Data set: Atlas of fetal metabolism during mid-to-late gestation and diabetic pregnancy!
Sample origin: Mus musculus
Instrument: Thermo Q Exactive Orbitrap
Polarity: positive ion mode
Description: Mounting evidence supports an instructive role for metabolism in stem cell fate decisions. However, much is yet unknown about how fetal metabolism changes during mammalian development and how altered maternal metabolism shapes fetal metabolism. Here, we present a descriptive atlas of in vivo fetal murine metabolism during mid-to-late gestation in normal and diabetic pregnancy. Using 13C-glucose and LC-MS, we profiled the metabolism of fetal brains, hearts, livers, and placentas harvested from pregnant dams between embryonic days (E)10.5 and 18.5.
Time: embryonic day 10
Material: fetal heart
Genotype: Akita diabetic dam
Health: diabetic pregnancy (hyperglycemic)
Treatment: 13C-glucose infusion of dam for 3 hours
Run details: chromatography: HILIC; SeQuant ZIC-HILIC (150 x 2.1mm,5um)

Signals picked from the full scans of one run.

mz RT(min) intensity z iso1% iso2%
128.9540 11.35 4.5e4 - - -
122.0069 11.35 4.0e4 - - -
183.1109 11.35 3.4e4 - - -
120.9728 11.35 2.7e4 - - -
162.9295 11.35 2.3e4 - - -
306.0759 11.35 2.0e4 - - -
466.1136 11.35 2.0e4 - - -
424.1029 11.35 1.9e4 - - -
205.0930 11.35 1.3e4 - - -
221.0177 11.35 1.2e4 - - -
219.9839 11.35 8.9e3 - - -
281.0878 11.35 8.7e3 - - -
162.1260 11.35 7.9e3 - - -
195.9748 11.35 7.3e3 - - -
165.0710 11.35 7.3e3 - - -
223.0909 11.35 7.2e3 - - -
304.9373 11.35 5.9e3 - - -
166.9754 11.35 5.3e3 - - -
205.1190 11.35 5.1e3 - - -
339.2650 11.35 5.0e3 - - -
223.9868 11.35 4.9e3 - - -
106.9722 11.35 4.2e3 - - -
370.2344 11.35 4.1e3 - - -
138.0666 11.35 3.8e3 - - -
144.9279 11.41 2.4e4 - - -
186.9446 11.41 2.2e4 - - -
203.9563 11.41 1.9e4 - - -
239.9330 11.41 1.4e4 - - -
136.9502 11.41 8.2e3 - - -
273.9604 11.41 7.5e3 - - -
402.8763 11.41 7.3e3 - - -
320.9280 11.41 6.2e3 - - -
226.9370 11.41 5.8e3 - - -
261.9464 11.41 4.3e3 - - -
209.0696 11.47 1.2e4 - - -
116.0025 11.47 5.5e3 - - -
75.0562 11.53 4.8e3 - - -
308.0916 11.59 1.8e4 - - -
160.1084 11.59 7.6e3 - - -
216.1238 11.59 4.3e3 - - -
370.9824 11.59 4.0e3 - - -
171.1209 11.59 4.0e3 - - -
598.0692 11.65 1.2e5 1 24 14
251.1606 11.65 4.1e4 1 20 -
603.0258 11.65 3.9e4 1 25 -
405.0099 11.65 2.4e4 - - -
255.0981 11.65 1.5e4 - - -
601.0791 11.65 1.2e4 - - -
604.0890 11.65 1.1e4 - - -
625.0082 11.65 1.0e4 - - -
422.0366 11.65 9.6e3 - - -
581.0425 11.65 7.8e3 - - -
257.1803 11.65 5.3e3 - - -
104.0433 11.65 4.0e3 - - -
400.8883 11.71 1.1e4 - - -
324.8994 11.71 6.6e3 - - -
318.9388 11.71 6.2e3 - - -
246.9226 11.71 5.9e3 - - -
346.9825 11.71 5.5e3 - - -
250.9947 11.71 5.2e3 - - -
100.0250 11.71 5.0e3 - - -
266.9152 11.71 3.8e3 - - -
212.0198 11.77 1.8e4 - - -
396.9168 11.77 1.1e4 - - -
304.9920 11.77 7.2e3 - - -
234.0012 11.77 6.5e3 - - -
280.9357 11.77 6.4e3 - - -
137.9807 11.77 5.0e3 - - -
375.9389 11.83 8.0e3 - - -
341.9429 11.83 6.0e3 - - -
487.2144 11.88 1.2e4 - - -
217.1803 11.88 5.0e3 - - -
246.1818 11.94 1.7e5 1 14 -
325.1611 11.94 6.9e4 1 15 -
84.0813 11.94 4.2e4 - - -
204.1349 11.94 1.7e4 - - -
347.1429 11.94 1.5e4 - - -
258.1570 11.94 1.3e4 - - -
288.1962 11.94 7.4e3 - - -
75.1007 11.94 5.9e3 - - -
226.0981 11.94 5.5e3 - - -
157.0864 11.94 5.1e3 - - -
147.1594 12.00 1.2e5 1 9 -
212.0873 12.00 4.8e4 - - -
147.1036 12.00 3.5e4 - - -
267.0721 12.00 3.3e4 - - -
231.0698 12.00 2.8e4 - - -
267.0596 12.00 2.8e4 - - -
320.2187 12.00 2.1e4 - - -
249.0678 12.00 2.1e4 - - -
289.0417 12.00 1.4e4 - - -
211.0729 12.00 1.3e4 - - -
283.0370 12.00 1.1e4 - - -
431.0133 12.00 1.0e4 - - -
311.0361 12.00 1.0e4 - - -
114.0556 12.00 7.6e3 - - -
172.1123 12.00 6.1e3 - - -
191.0772 12.05 2.6e5 1 7 -
315.2009 12.05 1.3e5 1 15 -
251.1357 12.05 8.8e4 1 16 17
